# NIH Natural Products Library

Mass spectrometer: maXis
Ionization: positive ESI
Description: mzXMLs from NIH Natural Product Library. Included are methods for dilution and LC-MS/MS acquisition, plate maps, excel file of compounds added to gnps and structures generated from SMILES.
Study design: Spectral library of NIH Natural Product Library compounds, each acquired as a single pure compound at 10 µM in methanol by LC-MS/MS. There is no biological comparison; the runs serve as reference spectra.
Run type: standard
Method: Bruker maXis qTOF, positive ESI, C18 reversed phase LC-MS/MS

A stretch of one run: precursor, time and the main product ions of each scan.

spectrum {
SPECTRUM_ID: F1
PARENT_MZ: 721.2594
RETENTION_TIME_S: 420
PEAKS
635.438 (Intensität 100)
630.491 (Intensität 94)
216.925 (Intensität 92)
486.183 (Intensität 88)
226.955 (Intensität 80)
208.096 (Intensität 73)
570.435 (Intensität 71)
135.001 (Intensität 69)
279.090 (Intensität 69)
537.410 (Intensität 65)
252.874 (Intensität 57)
664.265 (Intensität 57)
537.378 (Intensität 55)
651.681 (Intensität 53)
536.336 (Intensität 49)
719.473 (Intensität 49)
621.285 (Intensität 47)
663.270 (Intensität 45)
469.137 (Intensität 41)
607.408 (Intensität 41)
534.811 (Intensität 37)
583.245 (Intensität 24)
}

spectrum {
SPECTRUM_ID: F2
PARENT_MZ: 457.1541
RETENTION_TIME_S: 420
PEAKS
140.089 (Intensität 100)
134.996 (Intensität 88)
371.167 (Intensität 77)
195.118 (Intensität 71)
149.023 (Intensität 70)
261.122 (Intensität 62)
449.782 (Intensität 62)
416.348 (Intensität 50)
453.267 (Intensität 45)
327.234 (Intensität 38)
455.214 (Intensität 25)
}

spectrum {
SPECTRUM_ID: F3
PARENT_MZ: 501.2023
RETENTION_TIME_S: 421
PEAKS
305.162 (Intensität 100)
449.728 (Intensität 69)
445.277 (Intensität 64)
275.884 (Intensität 63)
174.013 (Intensität 59)
213.000 (Intensität 58)
211.056 (Intensität 56)
497.118 (Intensität 55)
499.415 (Intensität 55)
436.930 (Intensität 53)
230.894 (Intensität 52)
291.222 (Intensität 52)
381.922 (Intensität 52)
367.712 (Intensität 51)
427.225 (Intensität 51)
357.367 (Intensität 48)
315.833 (Intensität 44)
363.317 (Intensität 44)
371.162 (Intensität 44)
279.876 (Intensität 42)
408.467 (Intensität 41)
456.311 (Intensität 41)
}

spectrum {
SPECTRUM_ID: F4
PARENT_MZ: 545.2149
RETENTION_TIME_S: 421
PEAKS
177.124 (Intensität 100)
218.996 (Intensität 98)
329.114 (Intensität 98)
416.056 (Intensität 95)
232.955 (Intensität 78)
177.026 (Intensität 77)
274.046 (Intensität 77)
162.112 (Intensität 75)
238.907 (Intensität 75)
352.190 (Intensität 75)
308.931 (Intensität 73)
529.344 (Intensität 73)
180.954 (Intensität 72)
242.951 (Intensität 72)
330.096 (Intensität 72)
443.159 (Intensität 72)
331.138 (Intensität 70)
216.978 (Intensität 67)
331.080 (Intensität 67)
101.072 (Intensität 65)
192.934 (Intensität 65)
331.104 (Intensität 63)
}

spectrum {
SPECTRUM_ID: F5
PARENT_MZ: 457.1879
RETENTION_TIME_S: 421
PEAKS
430.951 (Intensität 100)
184.887 (Intensität 80)
232.041 (Intensität 78)
393.905 (Intensität 78)
420.460 (Intensität 75)
239.144 (Intensität 73)
295.189 (Intensität 73)
261.132 (Intensität 71)
265.959 (Intensität 65)
442.062 (Intensität 64)
384.115 (Intensität 62)
373.159 (Intensität 60)
244.103 (Intensität 58)
254.244 (Intensität 58)
201.094 (Intensität 45)
455.172 (Intensität 44)
306.756 (Intensität 35)
442.301 (Intensität 31)
453.026 (Intensität 29)
314.977 (Intensität 27)
441.740 (Intensität 22)
442.334 (Intensität 22)
}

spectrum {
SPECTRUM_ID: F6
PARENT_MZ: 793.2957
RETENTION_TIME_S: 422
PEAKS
537.387 (Intensität 100)
322.274 (Intensität 92)
538.397 (Intensität 92)
534.388 (Intensität 90)
281.209 (Intensität 86)
227.192 (Intensität 84)
269.966 (Intensität 84)
277.155 (Intensität 78)
385.180 (Intensität 78)
660.470 (Intensität 76)
456.817 (Intensität 74)
725.632 (Intensität 67)
405.235 (Intensität 63)
463.198 (Intensität 63)
511.541 (Intensität 63)
687.753 (Intensität 63)
228.971 (Intensität 61)
285.817 (Intensität 61)
677.420 (Intensität 61)
715.348 (Intensität 61)
781.642 (Intensität 61)
660.413 (Intensität 59)
}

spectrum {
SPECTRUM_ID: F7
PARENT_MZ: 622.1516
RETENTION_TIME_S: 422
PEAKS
242.954 (Intensität 100)
537.381 (Intensität 42)
538.403 (Intensität 37)
581.333 (Intensität 31)
580.341 (Intensität 28)
198.939 (Intensität 24)
194.982 (Intensität 24)
539.433 (Intensität 24)
124.873 (Intensität 23)
579.329 (Intensität 23)
500.973 (Intensität 22)
226.955 (Intensität 21)
240.957 (Intensität 21)
243.949 (Intensität 21)
262.020 (Intensität 20)
334.850 (Intensität 20)
620.439 (Intensität 20)
619.409 (Intensität 20)
240.744 (Intensität 19)
510.089 (Intensität 18)
188.944 (Intensität 18)
397.115 (Intensität 18)
}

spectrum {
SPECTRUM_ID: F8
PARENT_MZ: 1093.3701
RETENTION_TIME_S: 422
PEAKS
577.333 (Intensität 100)
579.329 (Intensität 48)
578.336 (Intensität 46)
580.337 (Intensität 35)
411.142 (Intensität 26)
537.391 (Intensität 24)
409.148 (Intensität 21)
242.955 (Intensität 19)
240.965 (Intensität 16)
419.342 (Intensität 11)
576.916 (Intensität 11)
400.744 (Intensität 10)
575.270 (Intensität 10)
168.938 (Intensität 10)
478.442 (Intensität 9)
999.752 (Intensität 9)
539.401 (Intensität 8)
813.357 (Intensität 8)
311.919 (Intensität 8)
579.436 (Intensität 8)
427.204 (Intensität 7)
158.963 (Intensität 7)
}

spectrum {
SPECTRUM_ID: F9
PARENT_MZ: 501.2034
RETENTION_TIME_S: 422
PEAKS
105.072 (Intensität 100)
225.115 (Intensität 91)
474.202 (Intensität 91)
308.151 (Intensität 81)
473.241 (Intensität 81)
177.056 (Intensität 79)
234.104 (Intensität 74)
247.106 (Intensität 74)
333.747 (Intensität 72)
464.197 (Intensität 70)
499.304 (Intensität 70)
436.048 (Intensität 68)
133.150 (Intensität 67)
349.911 (Intensität 65)
420.178 (Intensität 63)
453.687 (Intensität 61)
498.895 (Intensität 60)
221.794 (Intensität 56)
320.195 (Intensität 56)
125.053 (Intensität 54)
494.388 (Intensität 54)
494.831 (Intensität 54)
}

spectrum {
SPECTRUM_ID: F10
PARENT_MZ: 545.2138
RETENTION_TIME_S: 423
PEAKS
329.111 (Intensität 100)
331.095 (Intensität 77)
178.930 (Intensität 67)
360.439 (Intensität 62)
235.016 (Intensität 59)
201.158 (Intensität 57)
247.041 (Intensität 57)
236.832 (Intensität 56)
247.012 (Intensität 54)
226.991 (Intensität 53)
270.882 (Intensität 53)
419.081 (Intensität 53)
190.971 (Intensität 52)
234.958 (Intensität 52)
513.149 (Intensität 52)
183.962 (Intensität 51)
233.014 (Intensität 51)
240.981 (Intensität 51)
236.994 (Intensität 49)
306.968 (Intensität 48)
361.691 (Intensität 47)
137.942 (Intensität 44)
}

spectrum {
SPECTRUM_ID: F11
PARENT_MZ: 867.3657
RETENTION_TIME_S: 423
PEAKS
537.393 (Intensität 100)
346.791 (Intensität 21)
539.389 (Intensität 21)
519.378 (Intensität 18)
293.100 (Intensität 18)
353.273 (Intensität 17)
538.407 (Intensität 17)
352.100 (Intensität 16)
269.858 (Intensität 16)
184.878 (Intensität 15)
320.868 (Intensität 15)
336.849 (Intensität 14)
216.925 (Intensität 14)
151.972 (Intensität 14)
257.076 (Intensität 12)
156.949 (Intensität 12)
355.278 (Intensität 11)
198.968 (Intensität 11)
354.168 (Intensität 11)
428.212 (Intensität 11)
741.717 (Intensität 11)
397.253 (Intensität 10)
}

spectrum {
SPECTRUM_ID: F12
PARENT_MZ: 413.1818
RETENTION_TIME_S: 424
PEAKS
153.996 (Intensität 100)
219.111 (Intensität 83)
128.913 (Intensität 77)
242.061 (Intensität 75)
167.076 (Intensität 69)
411.307 (Intensität 65)
365.220 (Intensität 63)
173.040 (Intensität 62)
323.153 (Intensität 56)
125.008 (Intensität 54)
}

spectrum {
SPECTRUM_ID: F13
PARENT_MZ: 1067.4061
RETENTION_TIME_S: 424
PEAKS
553.366 (Intensität 100)
554.370 (Intensität 62)
555.280 (Intensität 28)
537.391 (Intensität 22)
555.366 (Intensität 17)
538.404 (Intensität 14)
551.419 (Intensität 12)
265.906 (Intensität 12)
534.676 (Intensität 12)
421.198 (Intensität 12)
482.840 (Intensität 11)
475.364 (Intensität 10)
132.982 (Intensität 9)
514.033 (Intensität 9)
171.103 (Intensität 9)
175.960 (Intensität 9)
242.907 (Intensität 9)
487.539 (Intensität 9)
411.210 (Intensität 9)
536.571 (Intensität 9)
450.419 (Intensität 8)
552.425 (Intensität 8)
}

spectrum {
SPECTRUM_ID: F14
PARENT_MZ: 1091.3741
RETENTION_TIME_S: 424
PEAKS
577.331 (Intensität 100)
578.333 (Intensität 65)
240.961 (Intensität 49)
409.149 (Intensität 42)
580.343 (Intensität 23)
579.325 (Intensität 21)
410.151 (Intensität 20)
537.392 (Intensität 19)
412.156 (Intensität 18)
411.173 (Intensität 15)
301.293 (Intensität 13)
411.133 (Intensität 13)
581.334 (Intensität 12)
603.304 (Intensität 12)
186.946 (Intensität 11)
242.976 (Intensität 11)
309.018 (Intensität 11)
353.172 (Intensität 11)
578.898 (Intensität 11)
576.444 (Intensität 10)
240.895 (Intensität 10)
354.831 (Intensität 10)
}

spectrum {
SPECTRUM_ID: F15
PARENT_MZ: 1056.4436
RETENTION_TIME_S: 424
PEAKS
537.393 (Intensität 100)
538.397 (Intensität 81)
539.395 (Intensität 40)
540.396 (Intensität 10)
541.400 (Intensität 3)
369.210 (Intensität 2)
542.397 (Intensität 1)
}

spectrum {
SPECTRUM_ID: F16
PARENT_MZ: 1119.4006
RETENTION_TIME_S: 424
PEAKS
537.391 (Intensität 100)
539.385 (Intensität 38)
538.391 (Intensität 33)
536.861 (Intensität 20)
173.124 (Intensität 18)
440.861 (Intensität 17)
226.958 (Intensität 16)
252.871 (Intensität 15)
519.571 (Intensität 14)
192.931 (Intensität 14)
343.164 (Intensität 13)
422.723 (Intensität 13)
327.087 (Intensität 12)
721.316 (Intensität 12)
485.954 (Intensität 12)
128.960 (Intensität 11)
265.945 (Intensität 11)
372.167 (Intensität 11)
537.110 (Intensität 11)
139.080 (Intensität 11)
574.725 (Intensität 11)
541.807 (Intensität 10)
}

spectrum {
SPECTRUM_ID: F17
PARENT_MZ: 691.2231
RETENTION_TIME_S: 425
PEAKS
538.397 (Intensität 100)
537.399 (Intensität 87)
255.098 (Intensität 73)
173.076 (Intensität 68)
427.249 (Intensität 68)
557.987 (Intensität 68)
162.876 (Intensität 65)
368.857 (Intensität 65)
689.325 (Intensität 65)
195.057 (Intensität 63)
320.868 (Intensität 57)
689.465 (Intensität 57)
309.197 (Intensität 55)
454.119 (Intensität 53)
605.031 (Intensität 53)
673.364 (Intensität 50)
645.451 (Intensität 47)
644.521 (Intensität 45)
669.950 (Intensität 45)
398.408 (Intensität 43)
422.179 (Intensität 38)
435.250 (Intensität 35)
}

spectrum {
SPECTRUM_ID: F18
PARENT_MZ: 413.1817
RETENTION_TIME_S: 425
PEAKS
186.090 (Intensität 100)
293.042 (Intensität 94)
375.214 (Intensität 78)
267.099 (Intensität 74)
145.106 (Intensität 71)
205.848 (Intensität 61)
259.253 (Intensität 61)
371.189 (Intensität 51)
364.801 (Intensität 37)
184.881 (Intensität 33)
}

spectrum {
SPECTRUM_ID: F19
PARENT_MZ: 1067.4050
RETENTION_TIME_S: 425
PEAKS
553.368 (Intensität 100)
553.257 (Intensität 86)
554.368 (Intensität 33)
554.249 (Intensität 25)
555.367 (Intensität 24)
537.392 (Intensität 18)
551.423 (Intensität 16)
499.975 (Intensität 13)
538.390 (Intensität 13)
449.140 (Intensität 12)
539.405 (Intensität 12)
129.988 (Intensität 11)
555.292 (Intensität 11)
463.193 (Intensität 10)
212.965 (Intensität 10)
555.430 (Intensität 9)
252.874 (Intensität 9)
352.880 (Intensität 9)
601.721 (Intensität 8)
508.121 (Intensität 8)
312.245 (Intensität 8)
420.169 (Intensität 8)
}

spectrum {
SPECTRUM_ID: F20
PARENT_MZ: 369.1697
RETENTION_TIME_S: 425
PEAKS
226.089 (Intensität 100)
100.055 (Intensität 98)
367.215 (Intensität 90)
173.087 (Intensität 71)
214.087 (Intensität 69)
268.268 (Intensität 69)
337.195 (Intensität 60)
210.091 (Intensität 56)
272.184 (Intensität 50)
324.091 (Intensität 44)
321.870 (Intensität 38)
325.946 (Intensität 23)
364.300 (Intensität 21)
307.086 (Intensität 10)
}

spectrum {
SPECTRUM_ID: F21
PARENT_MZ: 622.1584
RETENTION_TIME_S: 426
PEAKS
242.959 (Intensität 100)
537.394 (Intensität 46)
620.388 (Intensität 31)
243.964 (Intensität 31)
311.303 (Intensität 25)
580.345 (Intensität 24)
578.147 (Intensität 23)
474.527 (Intensität 22)
172.919 (Intensität 21)
409.130 (Intensität 21)
340.371 (Intensität 20)
480.939 (Intensität 19)
241.968 (Intensität 19)
255.101 (Intensität 19)
331.130 (Intensität 19)
620.426 (Intensität 19)
186.951 (Intensität 18)
221.000 (Intensität 18)
263.026 (Intensität 18)
121.059 (Intensität 18)
221.065 (Intensität 18)
170.936 (Intensität 17)
}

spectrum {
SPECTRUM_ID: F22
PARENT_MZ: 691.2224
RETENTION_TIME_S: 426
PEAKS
537.396 (Intensität 100)
537.474 (Intensität 63)
173.153 (Intensität 62)
103.898 (Intensität 59)
538.381 (Intensität 56)
383.159 (Intensität 46)
177.090 (Intensität 44)
454.993 (Intensität 44)
621.423 (Intensität 43)
638.205 (Intensität 43)
653.327 (Intensität 43)
203.003 (Intensität 42)
173.079 (Intensität 41)
235.021 (Intensität 39)
259.115 (Intensität 38)
689.522 (Intensität 38)
540.066 (Intensität 35)
657.378 (Intensität 34)
442.471 (Intensität 33)
246.896 (Intensität 32)
604.077 (Intensität 31)
607.319 (Intensität 31)
}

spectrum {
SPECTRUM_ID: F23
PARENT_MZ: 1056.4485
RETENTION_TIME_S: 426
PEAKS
537.393 (Intensität 100)
538.397 (Intensität 92)
539.395 (Intensität 36)
540.396 (Intensität 10)
541.397 (Intensität 2)
537.308 (Intensität 1)
369.209 (Intensität 1)
537.073 (Intensität 1)
542.404 (Intensität 1)
538.202 (Intensität 1)
538.627 (Intensität 1)
}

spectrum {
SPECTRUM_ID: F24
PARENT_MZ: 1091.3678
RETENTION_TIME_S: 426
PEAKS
577.329 (Intensität 100)
409.152 (Intensität 38)
579.337 (Intensität 33)
578.335 (Intensität 29)
241.957 (Intensität 24)
580.312 (Intensität 24)
270.980 (Intensität 20)
411.137 (Intensität 20)
413.129 (Intensität 16)
451.349 (Intensität 15)
691.991 (Intensität 15)
284.761 (Intensität 14)
788.170 (Intensität 14)
231.932 (Intensität 13)
242.961 (Intensität 13)
411.124 (Intensität 13)
537.394 (Intensität 13)
549.226 (Intensität 13)
575.422 (Intensität 12)
385.188 (Intensität 12)
389.025 (Intensität 12)
410.167 (Intensität 12)
}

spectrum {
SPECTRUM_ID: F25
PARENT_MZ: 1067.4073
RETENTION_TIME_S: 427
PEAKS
553.254 (Intensität 100)
554.259 (Intensität 33)
553.370 (Intensität 20)
555.258 (Intensität 11)
554.370 (Intensität 10)
537.381 (Intensität 7)
555.360 (Intensität 5)
556.270 (Intensität 5)
551.411 (Intensität 4)
552.422 (Intensität 3)
553.048 (Intensität 3)
184.880 (Intensität 3)
538.403 (Intensität 3)
511.667 (Intensität 3)
368.089 (Intensität 3)
507.139 (Intensität 3)
419.166 (Intensität 3)
322.785 (Intensität 3)
551.210 (Intensität 3)
472.470 (Intensität 2)
539.229 (Intensität 2)
382.201 (Intensität 2)
}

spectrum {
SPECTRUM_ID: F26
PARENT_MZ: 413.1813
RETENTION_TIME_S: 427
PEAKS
234.125 (Intensität 100)
407.421 (Intensität 76)
173.110 (Intensität 75)
211.139 (Intensität 71)
260.794 (Intensität 71)
397.404 (Intensität 69)
128.060 (Intensität 66)
322.213 (Intensität 64)
349.196 (Intensität 58)
413.178 (Intensität 54)
329.105 (Intensität 49)
343.230 (Intensität 41)
297.265 (Intensität 36)
371.166 (Intensität 30)
}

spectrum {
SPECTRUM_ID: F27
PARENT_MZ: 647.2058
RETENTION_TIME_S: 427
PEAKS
121.015 (Intensität 100)
537.385 (Intensität 62)
525.568 (Intensität 58)
241.835 (Intensität 52)
155.020 (Intensität 48)
184.000 (Intensität 47)
532.269 (Intensität 44)
174.940 (Intensität 42)
135.003 (Intensität 39)
226.940 (Intensität 39)
386.141 (Intensität 39)
331.931 (Intensität 37)
577.319 (Intensität 37)
645.481 (Intensität 36)
538.393 (Intensität 34)
602.430 (Intensität 34)
106.856 (Intensität 31)
601.438 (Intensität 30)
645.421 (Intensität 30)
153.004 (Intensität 29)
626.554 (Intensität 29)
537.318 (Intensität 28)
}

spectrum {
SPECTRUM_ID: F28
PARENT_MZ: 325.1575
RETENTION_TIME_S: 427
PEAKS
162.932 (Intensität 100)
166.043 (Intensität 55)
146.081 (Intensität 54)
180.949 (Intensität 53)
160.943 (Intensität 52)
254.977 (Intensität 51)
230.999 (Intensität 49)
164.937 (Intensität 47)
177.941 (Intensität 44)
252.960 (Intensität 43)
124.942 (Intensität 42)
240.123 (Intensität 42)
245.024 (Intensität 42)
281.148 (Intensität 42)
132.978 (Intensität 41)
144.945 (Intensität 41)
195.964 (Intensität 41)
220.944 (Intensität 41)
197.025 (Intensität 40)
146.931 (Intensität 39)
164.917 (Intensität 39)
237.083 (Intensität 39)
}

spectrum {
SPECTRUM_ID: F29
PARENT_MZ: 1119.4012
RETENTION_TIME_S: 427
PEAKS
537.389 (Intensität 100)
538.394 (Intensität 21)
539.403 (Intensität 16)
385.176 (Intensität 11)
564.849 (Intensität 9)
533.748 (Intensität 9)
999.643 (Intensität 9)
265.971 (Intensität 9)
279.063 (Intensität 8)
418.462 (Intensität 8)
129.984 (Intensität 8)
408.760 (Intensität 8)
601.550 (Intensität 7)
334.202 (Intensität 7)
371.162 (Intensität 7)
435.491 (Intensität 7)
540.405 (Intensität 7)
226.948 (Intensität 6)
541.015 (Intensität 6)
398.436 (Intensität 6)
253.878 (Intensität 6)
466.338 (Intensität 6)
}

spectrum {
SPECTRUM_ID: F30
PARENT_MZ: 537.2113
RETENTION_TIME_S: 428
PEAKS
369.209 (Intensität 100)
102.068 (Intensität 43)
307.369 (Intensität 36)
336.815 (Intensität 36)
301.079 (Intensität 36)
356.175 (Intensität 34)
386.697 (Intensität 34)
144.962 (Intensität 34)
171.071 (Intensität 34)
249.977 (Intensität 34)
329.282 (Intensität 30)
334.748 (Intensität 29)
339.839 (Intensität 29)
348.408 (Intensität 29)
399.827 (Intensität 29)
505.061 (Intensität 29)
236.926 (Intensität 29)
111.042 (Intensität 27)
140.858 (Intensität 27)
146.057 (Intensität 27)
375.685 (Intensität 27)
502.529 (Intensität 27)
}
